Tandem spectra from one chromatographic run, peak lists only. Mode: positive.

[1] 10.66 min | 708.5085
5-25%: 207.1108,244.1307,247.0946,261.1520,265.1071,276.1907,322.1356,336.1382,339.2119,351.2727,368.3715,429.2751,469.3015,479.3061,481.1226,495.4188,496.2703,497.2722,503.3711,508.3248,551.2607,563.4433,609.3998,616.8727,646.4652,647.4764,665.4496,705.4569
above 25% of base peak: 495.2668,551.3240,552.3338,607.3886,608.3979,663.4509,664.4571,706.4671

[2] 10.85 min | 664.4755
5-25%: 46.9112,93.0754,95.0863,133.0862,175.1031,178.0403,232.1317,260.1236,293.2175,300.2989,334.2158,339.2917,371.1582,371.3037,380.2002,390.2744,396.2478,440.2247,441.2181,441.3481,446.2896,469.3232,492.3378,493.3140,495.2625,496.2785,497.2754,497.3419,551.3295,554.3783,607.3832,661.5206,662.4497
above 25% of base peak: 552.3470,661.4603,664.4737

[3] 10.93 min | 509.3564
5-25%: 140.9940,158.0728,165.0535,207.1108,207.9212,237.0823,251.2509,256.2643,257.2636,269.1338,271.1627,289.1809,302.0721,321.1375,323.1961,327.7003,337.1194,339.0053,363.3186,374.2436,376.3192,397.2351,398.1639,398.2328,400.2451,440.1461,451.3135,465.3182,465.3611,467.3938,470.2366,477.3716,507.2902,507.3303,507.3655
above 25% of base peak: 509.3570

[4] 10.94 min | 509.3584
5-25%: 83.0530,121.0975,124.0903,125.0780,133.0992,141.0531,165.0588,165.1661,171.1201,188.0412,190.9060,256.2649,257.2607,267.0997,285.1087,289.7967,307.1096,321.3017,326.8051,343.2313,351.2097,365.2387,397.2380,398.2420,398.2912,399.2439,409.3318,433.1764,450.2714,451.2716,461.4332,470.3230,506.2855,506.3296,507.3347
above 25% of base peak: 509.3609

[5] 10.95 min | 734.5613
5-25%: 61.9602,87.0417,97.0992,104.1083,147.1206,149.0606,185.0845,239.0853,260.2087,265.1605,295.1508,322.9285,330.1665,331.1424,331.1678,351.1352,353.1346,356.7185,371.2504,404.2481,421.2330,446.3277,451.2505,493.3144,497.3910,508.3343,515.3273,559.3087,562.4488,597.4869,622.3844,660.6355,689.4423,695.4316,697.4512
above 25% of base peak: 184.0730

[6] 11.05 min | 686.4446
above 25% of base peak: 87.0881,117.0941,123.0455,133.0235,179.1082,180.1099,186.0186,209.0838,237.1160,261.1811,313.2683,365.2119,391.3867,411.2442,415.2488,416.8585,443.1709,461.1342,481.3017,492.3012,516.2842,524.3279,530.3474,530.4588,543.4574,569.3810,594.0854,612.2753,616.5473,641.5780,669.6736,683.4296,683.5047,683.6450,684.5445,686.4436

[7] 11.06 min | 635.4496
below 5%: 135.0792,185.0932,224.2327,235.2107,241.1221,242.9839,282.3306,292.2298,325.2736,411.7820,427.2818,457.4211
5-25%: 87.0457,193.0052,209.0759,277.2136,294.1809,301.0757,311.1964,312.1896,322.2441,352.2547,361.1220,412.2218,466.2467,495.2846,505.0114,521.3103,522.3142,523.3189,524.3177,598.8063,611.3975,633.5479
above 25% of base peak: 633.4344,635.4521

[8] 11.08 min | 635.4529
below 5%: 123.0816,133.0892,134.0857,143.0679,163.0815,179.1068,193.0197,242.2942,258.0441,261.1379,311.2921,354.1949,371.3524,375.2545,388.0421,391.2243,401.2429,411.2039,418.2506,462.1539,471.0896,476.4635,480.7252,573.5573,577.6157,579.3734,583.2909,593.6197,633.6629
5-25%: 409.1876,521.3052,522.3124,524.3332
above 25% of base peak: 523.3275,633.4390,635.4530

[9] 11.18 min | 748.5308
5-25%: 115.0712,153.1311,165.1633,166.0894,184.0714,199.1333,211.0584,228.1961,229.0737,245.1878,246.1006,288.7584,330.1516,360.9694,408.2261,417.2478,420.2580,426.2779,435.2055,554.4014,576.3693,605.5508,631.4578,636.4062,637.7125,666.5228,688.6223,689.5107,689.6190,745.4749,745.5527,745.6932,746.4153,746.4926
above 25% of base peak: 688.5096,748.5293

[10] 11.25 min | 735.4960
5-25%: 86.0980,103.0436,123.0779,125.0017,166.0938,167.0841,174.1094,176.2219,185.0749,186.0800,209.0761,239.1348,255.2259,257.0974,282.0976,344.3055,369.2223,424.1322,459.3577,465.2387,469.4199,491.5050,573.4120,597.4970,607.5103,623.3928,668.5131,675.4700,676.4659,731.5201,732.5234
above 25% of base peak: 184.0725,193.0845,239.0908,733.4863,735.4970

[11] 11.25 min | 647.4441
5-25%: 153.0935,190.1236,211.0567,229.0719,240.1377,241.2064,265.1363,282.2712,283.1603,286.1451,287.1447,302.9937,304.1527,308.1398,319.1925,350.1555,360.2167,360.2581,361.2057,365.1834,387.2076,392.2778,406.2244,423.1870,430.2662,435.2844,462.2806,463.2841,588.4343,644.4268,644.5220,645.4704,645.5178
above 25% of base peak: 245.1238,535.3212,647.4455

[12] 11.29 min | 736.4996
5-25%: 93.0769,140.0743,151.1469,164.0074,166.0912,185.0727,197.1570,211.0562,212.0971,219.0901,221.0789,237.0755,239.0917,241.1015,279.0761,280.1646,291.2214,293.2161,297.0839,319.2579,323.1911,331.2057,417.3516,418.2048,423.1953,441.3125,577.5179,647.4146,676.4775,695.4769,733.4791,733.9884,734.2482
above 25% of base peak: 184.0718,734.5030,736.4974

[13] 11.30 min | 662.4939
below 5%: 111.0808,208.8168,285.8209,376.2388,420.3055,567.2349
5-25%: 120.9882,145.1143,158.9565,221.0614,246.9938,261.1750,261.7407,289.1441,309.2490,354.1834,403.7730,405.2762,427.2314,433.3712,438.2454,440.1969,495.2856,535.3832,550.3765,550.4266,550.4966,551.3220,551.3763,552.3385,597.4290,614.7231,619.4883,637.3373,659.6298
above 25% of base peak: 662.4952

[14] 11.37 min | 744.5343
5-25%: 104.1017,111.1178,118.0581,133.0939,157.1313,181.1215,200.1210,205.1453,267.2704,286.9157,286.9696,308.1389,333.1585,343.1999,363.7793,372.1643,381.2190,386.2890,393.2076,401.9192,444.4039,452.7863,461.2684,475.2807,601.5113,605.5032,632.4248,633.4651,649.4849,685.5192,699.4069,700.4087,741.5053,742.0467
above 25% of base peak: 742.5223,744.5330

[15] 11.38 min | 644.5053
5-25%: 87.0487,115.0707,123.0448,124.0324,133.0870,139.0725,166.9608,169.0865,183.0647,193.0477,194.0544,195.0598,214.0708,222.0956,230.0727,231.0808,235.0604,261.0705,264.2697,283.2540,307.1950,340.3189,345.2075,360.1223,423.1626,424.1814,425.2588,531.4637,596.7112,642.5732
above 25% of base peak: 167.0705,211.0553,213.0751,253.0590,535.3203,536.3150

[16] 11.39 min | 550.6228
5-25%: 85.1030,89.0593,124.0867,161.1332,177.0872,181.9543,209.1113,217.0792,219.0577,223.0683,242.2849,267.1923,270.9682,277.1349,284.2216,289.1016,305.2087,326.2643,339.1243,344.2279,355.3098,364.0559,369.2248,384.9577,385.2268,454.4372,455.4166,460.3635,473.3255,495.4437,501.2702,504.3592,535.3290,535.4992,548.4230
above 25% of base peak: 550.6235

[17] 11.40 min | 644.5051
5-25%: 91.0532,126.0574,127.1197,133.0879,139.0808,143.9209,148.9772,167.1765,182.0509,183.0641,193.0472,194.0543,195.0630,221.0422,223.0920,229.0653,231.0795,244.8910,254.0743,281.1268,286.1316,291.2145,298.9829,343.2144,369.1255,371.1653,389.4088,401.2935,417.2498,443.3022,455.1748,535.3198,587.4210,600.5288,601.3621
above 25% of base peak: 213.0745

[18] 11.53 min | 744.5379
below 5%: 103.9034,137.0587,150.0912,184.0742,197.1215,203.1307,216.1357,223.0975,234.1438,244.1865,252.1022,269.1012,272.3258,287.1897,290.1380,293.0914,303.1335,352.1449,520.2751,569.2097,573.3907,579.0883,601.5238,632.4138,633.4146,682.5137,685.5139,687.4878
5-25%: 251.0906,270.1006,308.1502,309.1534,572.3900,684.5115,742.5183
above 25% of base peak: 744.5350

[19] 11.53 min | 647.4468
5-25%: 99.1251,165.0585,184.0683,191.1255,198.1359,205.1102,213.0755,214.0770,231.0908,240.1466,265.1407,265.2703,282.2752,288.9745,305.1823,362.1750,363.1762,364.1737,378.2302,387.1389,423.2106,425.2179,449.3938,474.2917,476.3106,535.3186,587.4227,587.4985,588.4196,589.4339,644.4977,645.5401
above 25% of base peak: 211.0587,264.2679,475.2972,647.4471

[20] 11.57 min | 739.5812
5-25%: 87.0456,95.0885,155.1057,166.0591,228.0646,242.1352,246.1106,252.0998,262.1473,265.1091,269.1083,272.1331,289.1227,291.1082,295.1616,300.8027,306.1383,310.1552,316.2129,317.2282,326.1565,343.1434,387.2456,394.1135,394.2422,419.2378,475.3032,526.3655,627.4521,657.3145,682.5146,684.5145,725.4836
above 25% of base peak: 216.1368,308.1498,309.1482

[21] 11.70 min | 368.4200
below 5%: 255.2693
5-25%: 54.0730,80.9588,83.0921,109.0671,125.1190,131.0852,135.0751,167.1348,184.8880,187.1545,189.0493,190.9975,193.1546,213.1107,216.1480,223.1119,247.1349,271.1635,272.0874,285.1797,298.1231,313.1345,321.2878,325.3446,326.3349,327.2287
above 25% of base peak: 324.3209,368.4198

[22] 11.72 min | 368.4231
5-25%: 56.0512,93.0771,123.1069,135.1130,151.0690,164.9536,180.0881,184.0712,195.1113,210.1855,213.1208,214.1319,217.0828,261.0487,268.0841,273.1592,295.1704,301.1393,313.1155,318.3252,322.1742,322.2420,324.3723,325.3203,331.2318,335.2888,352.2077
above 25% of base peak: 324.3226,368.4205

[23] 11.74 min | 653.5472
5-25%: 90.9811,150.0892,163.1169,165.1364,180.1297,190.1230,192.1392,192.1809,193.1411,220.1001,220.1321,225.0731,225.1152,226.9472,236.1290,262.1070,265.1316,265.2703,275.9713,277.2077,282.1331,287.2693,317.2108,318.2110,321.2251,368.9809,377.3095,380.3156,385.1495,432.2395,433.2451,546.3701,613.6276,650.5413,651.7537
above 25% of base peak: 264.1245

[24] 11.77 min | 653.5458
5-25%: 81.0332,109.1081,117.0935,156.9932,173.1183,192.1061,192.1378,218.1152,220.1379,221.1418,225.0799,234.9639,236.1290,243.0955,243.8461,251.0945,254.1433,256.8091,264.2644,265.1241,265.2598,282.1319,284.2980,299.1611,317.2083,318.2174,334.3091,355.1110,370.2566,373.2320,393.7869,482.3813,544.3543,547.3777,594.4966
above 25% of base peak: 264.1245

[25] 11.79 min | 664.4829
above 25% of base peak: 118.0848,122.0709,123.8408,161.0890,180.0889,181.0847,209.1496,225.0739,227.0896,261.1893,262.2686,309.1374,323.2203,329.9540,367.1946,375.1372,377.1960,491.2575,492.3507,495.2764,510.4572,518.2248,548.3631,549.3425,550.3550,551.3591,553.3728,601.4600,603.4719,619.0486,631.0704,631.4250,660.5078,661.4622,662.4719,664.4844

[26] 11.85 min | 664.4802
above 25% of base peak: 111.1144,130.1598,155.0711,225.0909,227.0870,227.1170,228.0916,234.1841,247.2065,262.9386,263.1095,271.1143,294.9226,297.9172,301.1062,331.0056,333.2335,341.1910,343.0073,386.1824,401.2807,403.3660,412.1486,421.2786,480.2435,489.3190,506.3854,531.4355,591.4393,600.4799,601.4339,620.2115,661.4656,662.4714,662.5663,664.4866

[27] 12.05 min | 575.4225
5-25%: 107.0839,109.1030,124.0857,126.0620,130.1567,137.1258,140.0697,177.0993,189.1241,189.1541,201.0446,204.9843,206.1928,207.1730,217.1000,230.1573,254.2458,270.2492,279.0779,297.2637,337.2312,349.1621,351.1737,437.2508,443.2401,464.3125,465.3378,492.5505,515.6183,529.4726,530.3832,572.3640,573.3688
above 25% of base peak: 463.2966,573.4735,575.4239

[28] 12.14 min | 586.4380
5-25%: 109.0663,119.0892,165.1076,247.1627,253.1077,269.1442,306.1198,325.1906,327.2227,329.1961,347.6617,349.2350,362.2405,373.0418,400.3415,418.2793,419.2450,440.9650,449.2982,452.9757,455.3862,466.2889,483.2191,529.3571,530.4461,545.6666,554.3703,576.4095,577.3740,581.7479,583.9507
above 25% of base peak: 418.2480,474.3095,475.3185,530.3743,531.3759

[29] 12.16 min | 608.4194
5-25%: 95.0885,123.0435,127.0781,184.0694,203.1285,205.0766,213.0783,231.0009,240.2798,253.1108,277.2098,283.2761,283.3163,284.3176,285.2669,285.3374,296.3546,308.1735,310.3427,391.2852,395.1047,396.4611,415.2779,452.1257,466.6624,475.3379,510.5605,520.5723,520.6440,522.6016,532.3707,539.5848,605.4186,606.4303
above 25% of base peak: 282.3157,608.4213

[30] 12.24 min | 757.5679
5-25%: 145.0852,187.9673,227.0113,257.9940,266.2552,267.0797,279.0786,301.0741,334.2563,345.2406,377.2216,399.1319,401.2474,407.2664,431.2415,437.2478,453.2025,459.1848,475.1152,485.2382,544.3698,562.3817,615.4983,617.5159,641.2911,643.5159,646.4461,688.5258,695.6923,723.4212,723.5335,753.3060,755.4649,755.6265
above 25% of base peak: 184.0723,757.5622

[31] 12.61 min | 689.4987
5-25%: 97.1192,108.0869,109.1040,124.0846,133.0837,153.1270,163.1522,203.1262,205.1085,216.9174,226.9498,245.1455,255.9466,271.1054,279.0504,315.1436,346.1556,358.7653,361.7043,385.1878,402.2579,429.1142,435.3073,485.1010,510.9616,525.3003,577.3656,577.4566,651.0270,685.4659,686.4051,687.4182,687.4682
above 25% of base peak: 316.1960,686.4403,689.5001

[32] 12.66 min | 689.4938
5-25%: 80.0608,99.0858,114.1353,133.0834,166.0310,173.1494,184.9848,195.0873,205.1051,212.0292,229.1165,236.0006,245.0453,255.1770,264.9959,289.0937,371.2472,385.1674,393.9321,421.2500,428.2761,429.2763,467.3025,483.3720,551.4583,577.3726,578.3738,598.4844,630.5712,640.6946,644.6707,673.6521,686.4404,686.5654,687.4640
above 25% of base peak: 689.4960

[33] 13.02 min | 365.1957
above 25% of base peak: 81.0723,106.0727,123.0786,126.0625,127.1495,144.1149,149.0921,154.0427,158.9588,161.1366,162.0488,162.9968,178.0987,201.1103,201.1554,211.1468,228.1272,231.0216,235.1336,256.1172,263.1960,265.1765,270.2438,294.1305,301.2160,305.1548,305.1965,309.1298,317.2630,319.1849,321.1839,324.3239,324.3731,346.7719,363.1638,363.4286

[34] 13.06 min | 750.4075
5-25%: 89.0582,130.1032,184.0695,193.0162,203.1287,206.9399,209.0010,226.9548,227.2011,233.1663,240.9275,260.0843,271.1047,274.9905,291.2204,385.1482,410.2705,422.1158,474.1689,475.2820,491.3724,492.3511,526.3524,560.3872,576.7585,598.9032,609.2657,624.9984,712.3796,713.4397,718.4661,746.5648,747.4847
above 25% of base peak: 709.3868,710.3767,711.3788

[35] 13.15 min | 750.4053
below 5%: 122.9925,149.0046,170.9691,255.1668,255.2207,326.3091,342.8517,425.0271,696.7105,711.2938,746.8392
5-25%: 87.0453,117.0887,120.9683,124.0906,133.0853,175.1399,184.0716,293.1630,294.9320,354.8809,364.2589,379.2400,445.1354,471.0774,477.2933,610.5153,651.4499,687.0219,709.1152,712.3768,713.3901,750.4098
above 25% of base peak: 709.3779,710.3803,711.3780

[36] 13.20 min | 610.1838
5-25%: 94.9160,101.1203,106.9652,140.0658,147.0701,149.0477,151.0452,158.9623,167.0578,222.0832,225.0395,226.2698,239.0927,243.9386,266.9975,268.9805,281.0485,282.3144,286.0110,287.0071,296.1115,305.6693,355.8408,357.0681,358.0688,373.0852,374.0788,400.9742,402.0054,419.9953,420.9948
above 25% of base peak: 221.0852,285.0089,299.0605,355.0702,356.0686

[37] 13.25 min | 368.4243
5-25%: 111.0411,122.9707,123.1207,124.9982,133.0925,137.0940,138.9061,163.0324,173.0813,175.8249,180.1182,184.9009,186.9147,201.0825,211.2079,230.1372,244.8492,245.0172,246.9377,254.1396,254.1618,255.1261,256.9933,268.8474,269.1441,271.1650,277.2429,307.1414,324.3277,324.3665,325.3272,326.2273,326.8702,327.1542,336.3285
above 25% of base peak: 368.4216

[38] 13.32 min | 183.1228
below 5%: 129.0899
5-25%: 74.9391,100.9560,102.9672,115.1222,121.9583,126.9677,132.0711,155.0455,181.0791
above 25% of base peak: 98.9627,116.9727

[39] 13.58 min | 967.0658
5-25%: 137.0638,183.0783,211.9598,217.8841,225.9890,263.2482,266.9053,276.9419,283.9256,286.9179,298.1712,300.9131,331.9321,350.8714,350.9683,355.1927,359.9251,509.1153,545.6434,546.8095,572.6027,612.7933,750.5671,761.2736,795.4282,798.6945,800.7126,831.1574,833.5202,851.6207,922.1840,922.9984,923.0196,924.0383,953.3131
above 25% of base peak: 922.0186

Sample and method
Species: Mus musculus
Acquired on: maXis
Health: healthy
Extract: ethanol-water (9:1)
Genotype: specific pathogen free
Sex: female
Method: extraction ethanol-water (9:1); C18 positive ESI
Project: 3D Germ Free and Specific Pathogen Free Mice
